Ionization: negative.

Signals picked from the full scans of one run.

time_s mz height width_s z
333 223.064 2.5e1 5 -
333 690.111 1.3e1 3 -
333 118.994 8.8e0 8 -
333 699.273 8.7e0 3 -
334 537.329 1.1e1 6 -
334 178.847 7.1e0 5 -
334 401.137 5.1e0 3 -
335 190.932 1.3e1 11 -
335 757.236 6.4e1 8 -
335 955.337 9.7e0 3 -
336 577.159 1.4e1 5 -
336 730.044 1.0e1 4 -
337 146.944 1.7e1 14 -
337 100.934 1.4e1 6 -
337 178.979 8.1e0 5 -
338 587.275 5.1e0 3 -
338 134.994 9.1e0 3 -
338 661.227 5.1e0 6 -
339 524.350 1.0e1 3 -
339 145.937 9.1e0 6 -
340 425.222 1.3e1 3 -
340 500.157 1.1e1 3 -
340 765.363 6.1e0 5 -
341 486.084 3.0e1 4 -
341 226.124 1.2e1 5 -
341 561.333 8.1e0 2 -
341 206.977 2.5e1 11 -
341 745.284 2.2e1 7 -
341 708.132 6.6e0 3 -
342 162.988 1.4e1 5 -
342 641.077 1.2e1 5 -
342 112.989 7.1e0 2 -
343 523.344 1.5e1 4 -
344 427.168 5.0e1 4 -
344 134.990 1.5e1 10 -
344 730.036 9.1e0 4 -
344 780.261 5.5e0 5 -
344 492.111 4.7e1 6 -
344 663.266 3.7e1 4 -
344 118.998 1.4e1 3 -
345 521.326 2.4e1 7 -
345 510.115 2.0e1 3 -
345 179.114 1.8e1 5 -
345 619.330 1.7e1 4 -
345 218.875 1.0e1 3 -
345 613.152 3.6e1 4 -
345 853.043 3.0e1 5 -
345 577.157 2.0e1 6 -
345 205.061 1.6e1 4 -
345 575.148 1.5e1 3 -
345 494.109 1.4e1 3 -
345 462.101 9.4e0 4 -
345 631.234 9.1e0 4 -
345 778.298 6.5e0 4 -
346 734.103 4.4e1 5 -
346 717.104 4.2e1 4 -
346 690.099 4.1e1 5 -
346 708.107 3.2e1 4 -
346 590.159 2.0e1 4 -
346 745.312 2.3e1 4 -
346 639.152 2.1e1 3 -
347 695.089 2.3e1 5 -
347 839.298 2.3e1 6 -
347 779.297 2.0e1 6 1
347 786.083 1.3e1 5 -
347 695.112 2.2e1 4 -
347 707.115 2.2e1 3 -
347 679.136 1.7e1 4 -
347 117.930 1.2e1 8 -
347 118.995 1.0e1 6 -
348 763.333 3.3e1 5 -
348 183.019 1.8e1 4 -
348 146.939 1.6e1 5 -
349 503.185 7.1e0 5 -
350 823.321 1.1e1 4 -
351 677.141 2.9e1 10 -
351 522.339 1.3e1 9 -
351 118.934 5.1e0 6 -
352 464.113 3.2e1 5 -
352 145.932 1.3e1 7 -
352 465.107 1.0e1 4 -
352 707.250 9.1e0 3 -
353 523.346 2.5e1 4 -
353 637.270 5.1e0 3 -
353 806.259 5.1e0 3 -
353 179.113 1.6e1 5 -
354 678.149 9.1e0 5 -
354 575.237 7.1e0 5 -
354 543.176 2.0e1 6 -
354 134.993 1.2e1 4 -
355 635.250 1.7e1 6 -
355 101.946 6.1e0 4 -
355 615.256 8.1e0 11 -
356 103.923 1.4e1 15 -
356 112.987 9.1e0 12 -
356 178.978 9.1e0 5 -
356 762.259 5.1e0 4 -
356 218.867 5.1e0 3 -
357 521.339 5.2e1 6 -
357 146.940 2.2e1 7 -
357 210.958 5.1e0 5 -
358 634.256 2.5e1 3 -
358 555.043 2.2e1 4 -
358 959.307 3.7e1 2 1
358 430.121 3.3e1 4 -
358 115.926 2.8e1 7 -
358 572.259 1.8e1 3 -
359 589.265 5.5e1 2 -
359 146.943 1.7e1 3 -
360 497.107 1.7e1 4 -
360 618.271 1.0e1 5 -
361 955.226 6.2e1 3 -
361 476.768 5.4e1 3 -
361 428.112 4.3e1 3 -
361 993.171 2.6e1 4 -
361 979.195 2.3e1 2 -
361 1061.108 2.2e1 5 -
361 873.295 1.8e1 6 -
361 524.100 1.2e1 6 -
361 1007.165 6.2e1 3 -
361 532.035 6.1e1 4 -
361 1009.168 5.1e1 5 -
361 969.220 4.6e1 3 -
361 571.036 4.6e1 5 -
361 998.301 4.5e1 4 -
361 341.113 3.3e1 5 1
361 152.900 2.8e1 6 -
361 644.035 1.6e1 6 -
361 1000.297 1.5e1 4 -
361 482.510 1.3e1 4 -
362 518.088 3.4e1 6 -
362 617.271 3.3e1 4 -
362 625.015 2.2e1 5 -
362 560.070 1.6e1 4 -
362 564.078 1.0e1 5 -
362 591.030 6.2e1 4 -
362 571.046 4.1e1 5 -
362 593.028 2.0e1 5 -
362 692.940 1.6e1 4 -
362 598.025 1.5e1 5 -
362 558.083 1.4e1 3 -
362 519.099 1.1e1 3 -
362 494.812 1.0e1 4 -
363 353.102 6.3e1 6 -
363 371.113 3.7e1 5 -
363 549.056 1.9e1 5 -
363 579.041 1.6e1 5 -
363 702.008 1.3e1 4 -
363 496.101 5.0e1 4 -
363 115.923 2.5e1 20 -
363 449.079 1.9e1 3 -
363 594.031 1.4e1 4 -
364 521.339 3.7e1 3 -
364 100.941 9.1e0 5 -
364 587.059 1.9e1 5 -
365 103.924 1.3e1 5 -
365 645.260 8.8e0 4 -
366 117.929 1.4e1 8 -
366 677.155 2.0e1 6 -
367 603.340 1.1e1 5 -
367 173.873 1.1e1 6 -
367 619.325 2.3e1 4 -
367 585.208 7.1e0 5 -
368 601.317 1.0e1 5 -
368 137.013 4.6e1 49 -
368 429.182 4.2e1 4 -
369 519.317 5.1e1 7 -
369 225.118 3.9e1 3 -
369 171.106 7.1e0 5 -
369 565.341 6.1e0 5 -
369 103.925 1.8e1 6 -
369 223.067 1.0e1 2 -
370 888.204 9.1e0 6 -
370 176.860 5.1e0 5 -
370 100.935 2.0e1 13 -
370 552.169 9.1e0 4 -
371 789.270 3.9e1 5 -
371 561.330 2.3e1 6 -
371 821.334 2.3e1 7 -
371 145.939 1.3e1 2 -
371 101.944 1.1e1 5 -
371 469.792 7.1e0 9 -
371 497.203 6.1e0 4 -
371 791.295 6.1e0 5 -
372 115.925 2.7e1 5 -
372 561.340 2.1e1 8 -
372 736.088 1.9e1 3 -
372 134.988 1.5e1 4 -
372 691.103 1.5e1 6 -
372 180.909 5.1e0 4 -
373 206.976 2.0e1 4 -
373 765.400 6.1e0 5 -
373 823.316 5.1e0 3 -
374 677.134 1.7e1 5 -
374 270.867 6.1e0 4 -
374 531.277 5.1e0 7 -
374 178.982 1.2e1 5 -
374 101.940 1.0e1 6 -
374 262.863 8.1e0 9 -
375 125.938 5.1e0 4 -
